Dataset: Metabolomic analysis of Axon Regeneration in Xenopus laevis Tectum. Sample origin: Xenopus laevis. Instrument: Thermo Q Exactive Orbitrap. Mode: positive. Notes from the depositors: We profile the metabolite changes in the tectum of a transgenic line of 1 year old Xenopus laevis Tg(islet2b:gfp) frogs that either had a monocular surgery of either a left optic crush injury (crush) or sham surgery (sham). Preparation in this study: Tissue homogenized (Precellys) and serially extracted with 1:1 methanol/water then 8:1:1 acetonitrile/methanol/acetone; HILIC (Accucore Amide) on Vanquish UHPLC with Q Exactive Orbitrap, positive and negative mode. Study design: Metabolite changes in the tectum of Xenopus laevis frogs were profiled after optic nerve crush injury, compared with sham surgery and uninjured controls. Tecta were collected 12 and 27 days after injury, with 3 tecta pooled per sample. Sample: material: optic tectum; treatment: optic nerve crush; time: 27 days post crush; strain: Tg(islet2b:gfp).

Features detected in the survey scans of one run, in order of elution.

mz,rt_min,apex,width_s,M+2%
148.0962,2.04,1.9e5,5,-
648.3770,2.04,1.9e5,4,-
400.3039,2.04,1.8e5,4,-
121.9741,2.04,1.8e5,4,-
280.2987,2.04,1.8e5,5,-
127.1226,2.04,1.8e5,4,-
268.2105,2.04,1.7e5,4,-
172.1688,2.04,1.7e5,4,-
340.3195,2.04,1.7e5,4,-
228.2312,2.04,1.7e5,4,-
465.2592,2.04,1.7e5,5,-
368.3506,2.04,1.7e5,4,-
272.2934,2.04,1.6e5,4,-
71.0819,2.04,1.6e5,4,-
82.0529,2.04,1.6e5,6,-
114.1275,2.04,1.6e5,4,-
526.4290,2.04,1.6e5,4,-
460.2670,2.04,1.6e5,4,-
499.2198,2.04,1.5e5,4,-
371.0905,2.04,1.5e5,4,-
434.2648,2.04,1.5e5,4,-
283.1737,2.04,1.5e5,4,-
709.4898,2.04,1.5e5,4,-
90.9768,2.04,1.5e5,4,-
571.2982,2.04,1.5e5,4,-
692.4033,2.04,1.5e5,4,-
740.4323,2.04,1.5e5,4,-
763.3758,2.04,1.4e5,4,-
625.3893,2.04,1.4e5,4,-
342.1002,2.04,1.4e5,4,-
482.4028,2.04,1.4e5,4,-
101.1074,2.04,1.4e5,4,-
438.3768,2.04,1.4e5,4,-
462.2958,2.04,1.4e5,4,-
460.3094,2.04,1.3e5,5,-
242.2467,2.04,1.3e5,5,-
186.1845,2.04,1.3e5,4,-
336.2728,2.04,1.3e5,4,-
326.2521,2.04,1.3e5,4,-
202.1792,2.04,1.3e5,6,-
428.3353,2.04,1.3e5,4,-
173.1067,2.04,1.3e5,6,-
220.0893,2.04,1.3e5,5,-
613.3378,2.04,1.2e5,4,-
512.4132,2.04,1.2e5,4,-
796.5378,2.04,1.2e5,4,-
173.0777,2.04,1.2e5,4,-
222.1690,2.04,1.2e5,4,-
440.4078,2.04,1.2e5,4,-
614.4806,2.04,1.2e5,4,-
200.2000,2.04,1.2e5,4,-
102.0914,2.11,4.7e5,6,-
282.3142,2.21,1.5e6,3,-
87.1000,2.21,1.1e6,3,-
95.0605,2.21,1.1e6,3,-
69.0452,2.21,7.9e5,3,-
205.0785,2.21,7.7e5,3,-
75.1002,2.21,7.3e5,4,-
81.0450,2.21,6.9e5,4,-
102.1277,2.21,6.1e5,4,-
123.0788,2.21,6.1e5,4,-
228.2676,2.21,5.9e5,4,-
100.1121,2.21,4.9e5,4,-
103.0947,2.21,4.7e5,3,-
321.1295,2.21,4.5e5,3,-
141.1380,2.21,4.4e5,4,-
106.0456,2.21,4.4e5,3,-
312.2881,2.21,4.3e5,3,-
111.0915,2.21,4.2e5,4,-
280.0953,2.21,4.1e5,3,-
132.1015,2.21,3.9e5,3,-
203.1746,2.21,3.8e5,4,-
453.2074,2.21,3.7e5,4,-
270.2779,2.21,3.6e5,4,-
144.9815,2.21,3.4e5,3,-
277.1036,2.21,3.3e5,3,-
97.0761,2.21,3.1e5,4,-
153.1380,2.21,3.0e5,4,-
497.2334,2.21,3.0e5,4,-
130.1586,2.21,3.0e5,4,-
242.2830,2.21,3.0e5,4,-
81.9881,2.21,2.9e5,3,-
509.2854,2.21,2.9e5,4,-
631.2981,2.21,2.8e5,4,-
685.3895,2.21,2.3e5,3,-
320.2932,2.21,2.3e5,3,-
483.2462,2.21,2.1e5,4,-
198.0969,2.21,2.1e5,3,-
319.2939,2.21,2.1e5,4,-
449.2851,2.21,2.0e5,4,-
101.1074,2.21,2.0e5,4,-
234.2035,2.21,2.0e5,4,-
271.2731,2.21,2.0e5,4,-
133.0756,2.21,1.9e5,4,-
264.0910,2.21,1.8e5,4,-
719.3500,2.21,1.8e5,4,-
330.3139,2.21,1.7e5,3,-
709.4890,2.21,1.7e5,4,-
127.1226,2.21,1.7e5,4,-
251.1841,2.21,1.7e5,3,-
340.3195,2.21,1.6e5,3,-
258.2779,2.21,1.6e5,4,-
158.1533,2.21,1.6e5,4,-
625.3892,2.21,1.5e5,4,-
414.1457,2.21,1.4e5,4,-
272.2935,2.21,1.4e5,4,-
121.9741,2.21,1.3e5,4,-
653.4114,2.21,1.3e5,4,-
106.0457,2.28,1.7e6,4,-
103.0947,2.28,1.7e6,5,-
348.3245,2.28,1.7e6,4,-
111.0916,2.28,1.7e6,4,-
393.2076,2.28,1.7e6,4,-
203.1746,2.28,1.6e6,4,-
328.2314,2.28,1.6e6,4,26
497.2334,2.28,1.5e6,4,-
91.0543,2.28,1.5e6,4,-
641.3630,2.28,1.5e6,4,-
368.3505,2.28,1.5e6,5,-
564.3565,2.28,1.4e6,4,-
366.2905,2.28,1.4e6,4,27
444.3298,2.28,1.4e6,4,-
698.4211,2.28,1.4e6,4,25
388.3919,2.28,1.4e6,4,-
509.2853,2.28,1.4e6,4,-
153.1380,2.28,1.4e6,4,-
212.1483,2.28,1.4e6,4,-
330.3140,2.28,1.3e6,4,-
313.1970,2.28,1.3e6,4,-
493.3113,2.28,1.3e6,4,-
308.2417,2.28,1.3e6,4,-
675.3243,2.28,1.3e6,4,-
331.2075,2.28,1.3e6,4,-
239.1478,2.28,1.3e6,4,-
340.3195,2.28,1.3e6,5,-
256.2623,2.28,1.3e6,4,-
168.1569,2.28,1.2e6,4,-
437.2338,2.28,1.2e6,4,-
242.2831,2.28,1.2e6,4,-
685.3890,2.28,1.2e6,4,-
196.2051,2.28,1.2e6,4,-
608.3824,2.28,1.2e6,4,-
478.2908,2.28,1.2e6,4,35
313.3198,2.28,1.1e6,4,-
158.1533,2.28,1.1e6,4,-
81.9881,2.28,1.1e6,4,-
541.2597,2.28,1.1e6,4,-
543.2463,2.28,1.1e6,4,-
708.4861,2.28,1.1e6,4,-
90.9768,2.28,1.1e6,5,-
119.1177,2.28,1.1e6,6,-
374.3401,2.28,1.0e6,4,-
87.0919,2.28,1.0e6,4,-
97.0761,2.28,9.7e5,4,-
449.2852,2.28,9.7e5,4,-
312.3610,2.28,9.7e5,4,-
114.1276,2.28,9.6e5,4,-
465.2592,2.28,9.6e5,6,-
581.3631,2.28,9.5e5,4,-
270.3142,2.28,9.4e5,5,-
240.1794,2.28,9.4e5,4,-
146.9797,2.28,9.4e5,6,-
280.2987,2.28,9.3e5,7,-
208.1171,2.28,9.3e5,4,-
271.2732,2.28,9.3e5,5,-
719.3499,2.28,9.3e5,5,-
527.2723,2.28,9.3e5,4,30
155.1438,2.28,9.2e5,6,-
195.1219,2.28,9.1e5,4,-
127.1226,2.28,9.1e5,4,-
102.0550,2.28,9.0e5,5,-
302.2829,2.28,9.0e5,5,-
652.4086,2.28,8.9e5,4,-
121.0160,2.28,8.9e5,4,-
233.0775,2.28,8.9e5,5,-
172.1689,2.28,8.8e5,6,-
182.1896,2.28,8.8e5,4,-
172.9791,2.28,8.7e5,9,-
133.0756,2.28,8.6e5,4,-
186.1845,2.28,8.6e5,6,-
371.0905,2.28,8.6e5,4,-
537.3375,2.28,8.5e5,4,-
742.4469,2.28,8.5e5,4,26
254.2831,2.28,8.4e5,7,-
195.1485,2.28,8.4e5,4,-
198.0969,2.28,8.1e5,4,-
251.1842,2.28,8.1e5,4,-
215.1245,2.28,8.0e5,4,-
258.2778,2.28,7.9e5,4,-
483.2461,2.28,7.9e5,4,28
372.2574,2.28,7.8e5,4,-
104.1048,2.28,7.6e5,9,-
338.2591,2.28,7.4e5,4,-
696.4345,2.28,7.4e5,4,-
228.2312,2.28,7.3e5,4,-
393.2841,2.28,7.3e5,4,-
268.2105,2.28,7.2e5,4,-
585.2856,2.28,7.2e5,6,-
272.2934,2.28,7.0e5,5,-
160.1325,2.28,6.8e5,7,-
499.2199,2.28,6.3e5,5,-
729.4154,2.28,6.3e5,6,-
71.0819,2.28,6.3e5,4,-
129.1383,2.28,6.2e5,5,-
299.3044,2.28,6.1e5,4,-
240.9661,2.28,6.1e5,9,-
242.2467,2.28,6.1e5,5,-
328.3193,2.28,6.1e5,7,-
200.2000,2.28,6.1e5,7,-
144.1378,2.28,6.1e5,7,-
119.0852,2.28,6.0e5,4,-
101.1074,2.28,5.9e5,5,-
481.2597,2.28,5.9e5,4,-
177.0876,2.28,5.8e5,4,-
421.3152,2.28,5.7e5,4,-
763.3759,2.28,5.7e5,7,-
472.3611,2.28,5.7e5,4,-
525.2857,2.28,5.5e5,4,-
116.1432,2.28,5.5e5,7,-
625.3896,2.28,5.5e5,4,-
284.3429,2.28,5.4e5,8,-
155.1173,2.28,5.3e5,5,-
615.3241,2.28,5.3e5,4,-
434.2649,2.28,5.3e5,5,-
180.0582,2.28,5.2e5,6,-
398.2397,2.28,5.2e5,9,-
91.0534,2.28,5.1e5,4,-
400.3038,2.28,5.0e5,5,-
202.1793,2.28,5.0e5,6,-
94.0653,2.28,4.9e5,5,-
516.3870,2.28,4.9e5,5,-
571.2980,2.28,4.9e5,4,-
439.2199,2.28,4.8e5,8,-
340.3920,2.28,4.7e5,5,-
289.1398,2.28,4.7e5,9,-
677.3204,2.28,4.7e5,8,-
155.1536,2.28,4.7e5,5,-
387.0853,2.28,4.6e5,5,-
82.0529,2.28,4.6e5,5,-
174.1482,2.28,4.6e5,8,-
148.0962,2.28,4.6e5,6,-
255.1555,2.28,4.5e5,5,-
200.2363,2.28,4.5e5,10,-
482.4028,2.28,4.4e5,4,-
673.3375,2.28,4.3e5,6,-
416.2834,2.28,4.3e5,5,-
752.5121,2.28,4.3e5,4,-
340.3560,2.28,4.3e5,5,-
786.4730,2.28,4.2e5,4,-
405.2592,2.28,4.2e5,7,-
90.0916,2.28,4.1e5,6,-
512.4131,2.28,4.1e5,4,-
359.2209,2.28,4.0e5,6,-
807.4023,2.28,4.0e5,9,-
570.4546,2.28,3.9e5,4,-
526.4290,2.28,3.9e5,4,-
303.1402,2.28,3.9e5,5,-
296.2419,2.28,3.8e5,6,-
376.3556,2.28,3.8e5,7,-
230.2468,2.28,3.8e5,5,-
449.3466,2.28,3.8e5,7,-
310.2725,2.28,3.7e5,9,-
283.1739,2.28,3.7e5,6,-
254.9816,2.28,3.6e5,9,-
425.2848,2.28,3.6e5,6,-
405.0514,2.28,3.6e5,7,-
150.1271,2.28,3.6e5,8,-
506.3227,2.28,3.5e5,4,-
613.3381,2.28,3.5e5,4,-
141.1016,2.28,3.5e5,8,-
126.1274,2.28,3.5e5,12,-
334.2856,2.28,3.4e5,6,-
569.3119,2.28,3.4e5,4,-
721.3460,2.28,3.4e5,6,-
438.3769,2.28,3.4e5,4,-
222.1691,2.28,3.4e5,6,-
443.3324,2.28,3.3e5,8,-
703.3763,2.28,3.3e5,5,-
301.0737,2.28,3.2e5,9,-
468.3874,2.28,3.2e5,4,-
773.4414,2.28,3.2e5,8,-
336.2728,2.28,3.1e5,5,-
659.3502,2.28,3.1e5,4,-
276.2677,2.28,3.1e5,5,-
460.3093,2.28,3.1e5,5,-
414.2134,2.28,3.1e5,6,-
140.0676,2.28,3.0e5,7,-
796.5381,2.28,3.0e5,4,-
550.3479,2.28,3.0e5,5,-
692.4024,2.28,3.0e5,8,-
165.1380,2.28,3.0e5,6,-
115.1228,2.28,3.0e5,4,-
389.2490,2.28,2.9e5,4,-
339.2627,2.28,2.9e5,8,-
669.4153,2.28,2.9e5,4,-
495.0880,2.28,2.8e5,6,-
85.0763,2.28,2.8e5,6,-
212.2000,2.28,2.8e5,5,-
272.2571,2.28,2.7e5,6,-
137.0583,2.28,2.7e5,10,-
250.2004,2.28,2.7e5,6,-
414.1460,2.28,2.7e5,4,-
162.1270,2.28,2.6e5,9,-
134.0957,2.28,2.6e5,9,-
600.4661,2.28,2.6e5,5,-
717.3633,2.28,2.6e5,8,-
614.4808,2.28,2.6e5,5,-
244.1896,2.28,2.6e5,5,-
156.0415,2.28,2.6e5,6,-
340.2564,2.28,2.6e5,6,-
440.3561,2.28,2.5e5,6,-
386.2363,2.28,2.5e5,5,-
206.1015,2.28,2.5e5,5,-
142.1584,2.28,2.4e5,10,-
181.1691,2.28,2.3e5,6,-
120.0805,2.28,2.3e5,8,-
830.4991,2.28,2.3e5,5,-
428.3349,2.28,2.3e5,6,-
560.4131,2.28,2.3e5,4,-
336.2356,2.28,2.2e5,6,-
504.3352,2.28,2.2e5,6,-
252.1431,2.28,2.2e5,6,-
106.0862,2.28,2.2e5,7,-
556.4392,2.28,2.2e5,5,-
132.0028,2.38,7.2e5,4,-
372.2577,2.38,5.5e5,4,-
196.2053,2.38,5.3e5,4,-
416.2837,2.38,4.5e5,4,-
146.0183,2.38,4.3e5,5,-
477.3080,2.38,4.1e5,4,-
460.3096,2.38,3.0e5,4,-
525.2859,2.38,2.7e5,4,-
516.3874,2.38,2.6e5,4,-
560.4137,2.38,2.3e5,7,-
550.3483,2.38,2.2e5,4,-
700.4176,2.38,2.2e5,4,-
326.2159,2.38,1.8e5,4,-
653.4124,2.38,1.7e5,4,-
594.3749,2.38,1.7e5,5,-
119.0852,2.38,1.6e5,4,-
250.2003,2.38,1.5e5,5,-
504.3358,2.38,1.4e5,4,-
283.1739,2.38,1.3e5,5,-
600.4658,2.38,1.3e5,6,-
296.2935,2.45,1.7e6,4,-
318.2778,2.45,1.7e6,4,-
81.0451,2.45,1.6e6,3,-
132.0028,2.45,1.6e6,4,-
349.1817,2.45,1.6e6,4,-
87.0920,2.45,1.6e6,4,-
654.3951,2.45,1.5e6,9,-
141.1381,2.45,1.5e6,4,-
522.3171,2.45,1.4e6,4,-
277.1037,2.45,1.4e6,8,-
277.1129,2.45,1.4e6,4,-
321.1296,2.45,1.4e6,4,-
409.1817,2.45,1.3e6,4,-
314.3040,2.45,1.3e6,4,-
312.2883,2.45,1.3e6,4,-
453.2077,2.45,1.3e6,4,-
132.1015,2.45,1.2e6,4,-
388.3921,2.45,1.2e6,4,-
144.9816,2.45,1.2e6,7,-
393.2076,2.45,1.1e6,4,-
597.3376,2.45,1.1e6,9,-
121.0160,2.45,1.1e6,4,-
708.4863,2.45,1.1e6,4,-
587.2724,2.45,1.1e6,4,-
111.0916,2.45,1.1e6,4,-
444.3300,2.45,1.1e6,9,-
631.2984,2.45,1.0e6,9,29
366.2906,2.45,1.0e6,4,-
153.1381,2.45,1.0e6,9,-
91.0543,2.45,1.0e6,4,-
116.1069,2.45,1.0e6,10,-
553.3114,2.45,1.0e6,10,-
270.3143,2.45,9.9e5,9,-
81.9882,2.45,9.7e5,5,-
347.3123,2.45,9.2e5,4,-
242.2832,2.45,9.2e5,4,-
493.3115,2.45,9.0e5,4,-
121.9742,2.45,8.9e5,4,-
285.3268,2.45,8.7e5,4,-
641.3634,2.45,8.7e5,9,-
497.2338,2.45,8.7e5,4,-
675.3246,2.45,8.2e5,8,-
685.3896,2.45,8.2e5,4,-
340.3196,2.45,7.5e5,12,-
478.2909,2.45,7.5e5,4,-
527.2725,2.45,7.2e5,4,-
372.2576,2.45,7.2e5,9,-
543.2464,2.45,7.1e5,9,-
331.2076,2.45,6.9e5,4,-
158.1534,2.45,6.9e5,10,-
280.2988,2.45,6.8e5,6,-
258.2780,2.45,6.6e5,9,-
239.1479,2.45,6.5e5,4,-
696.4348,2.45,6.5e5,4,-
719.3504,2.45,6.5e5,6,-
127.1227,2.45,6.4e5,9,-
